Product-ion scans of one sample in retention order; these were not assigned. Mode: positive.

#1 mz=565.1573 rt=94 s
379.0785: 1000
337.0718: 919
391.0829: 774
529.1357: 715
427.0960: 638
409.0945: 627
325.0714: 622
295.0618: 578
511.1287: 492
349.0673: 443
547.1449: 422
445.1101: 339
308.0655: 336
351.0938: 295
338.0813: 276
355.0793: 256
361.0677: 250
307.0589: 246
321.0822: 241
397.1018: 232
362.0760: 223
326.0715: 216

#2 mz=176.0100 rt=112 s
95.0099: 1000
104.0161: 946
86.0013: 267
117.8691: 159
87.8927: 156
76.9984: 132
146.0046: 119
148.1118: 115
86.9915: 113
173.9558: 88
120.9636: 86
118.0555: 46

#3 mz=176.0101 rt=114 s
95.0083: 1000
104.1378: 269
104.0117: 219
154.9870: 144
116.0071: 143
96.0040: 137
112.0408: 106
125.0135: 86
79.0203: 75
86.9918: 72
117.8485: 42

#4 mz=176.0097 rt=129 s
95.0101: 1000
116.0067: 424
146.0099: 233
86.0065: 177
76.9984: 136
104.0152: 83
79.0261: 75
77.9883: 73
86.9931: 69
106.9967: 68
109.9861: 66

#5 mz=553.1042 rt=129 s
163.0408: 1000
135.0422: 160
79.0219: 122
164.0429: 74
145.0312: 71
117.0351: 50
295.0477: 36
89.0380: 36

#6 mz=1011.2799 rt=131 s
287.0565: 1000
449.1103: 260
288.0593: 130
450.1136: 57

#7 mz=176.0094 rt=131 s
104.0141: 1000
95.0099: 938
116.0064: 819
146.0066: 446
86.0057: 332
95.9980: 248
118.9923: 189
107.0013: 164
107.9944: 154
116.0979: 148
85.9904: 145
116.9975: 136
125.0109: 100
76.9939: 99
95.0665: 92
74.9761: 89
170.9631: 78
126.9207: 76

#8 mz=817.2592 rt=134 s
313.1095: 1000
282.0890: 800
397.1303: 758
398.1333: 180
283.0975: 178
314.1132: 132
322.1176: 125
298.0887: 98
181.0904: 79
339.1187: 64
353.1423: 62
379.1230: 55
239.0711: 48
247.0574: 47
267.0620: 43
229.0524: 42
307.0966: 41
173.0605: 35

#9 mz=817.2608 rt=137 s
313.1088: 1000
397.1301: 851
282.0892: 766
283.0930: 142
314.1106: 130
398.1360: 118
298.0852: 108
181.0875: 86
338.1141: 80
322.1184: 75
339.1214: 61
239.0722: 61
185.0603: 53
229.0507: 52
353.1393: 51
267.0667: 43
379.1168: 33

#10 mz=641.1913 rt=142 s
247.0609: 1000
409.1160: 435
79.0213: 322
173.0594: 282
203.0706: 274
189.0546: 265
145.0641: 179
439.2029: 97
248.0643: 85
174.0635: 75
410.1157: 69
191.0814: 66
146.0658: 63
137.0630: 53
192.0644: 48
148.0881: 48
267.0698: 48
383.1098: 46
299.0972: 43
175.0427: 41
246.9476: 40
223.2300: 34

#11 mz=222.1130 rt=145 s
149.1340: 1000
107.0845: 372
120.0831: 271
95.0477: 264
93.0709: 224
103.0539: 219
205.1992: 216
123.1173: 212
91.0558: 202
105.0725: 155
135.1180: 126
81.0695: 116
105.0495: 112
119.0898: 107
105.0214: 84
109.0967: 72
180.1007: 67
137.1299: 63
105.0061: 62
90.9486: 55
188.9252: 39
77.0347: 34

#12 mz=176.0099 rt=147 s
95.0096: 1000
116.0066: 498
104.0158: 283
125.0122: 143
86.0029: 136
76.9973: 67
118.9787: 64
95.1004: 51
86.9964: 49
117.0031: 49

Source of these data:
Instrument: Maxis II HD Bruker q-TOF
Material: (5R)-5-hydroxy-1-(4-hydroxy-3-methoxyphenyl)tetradecan-3-one
Run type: standard
Data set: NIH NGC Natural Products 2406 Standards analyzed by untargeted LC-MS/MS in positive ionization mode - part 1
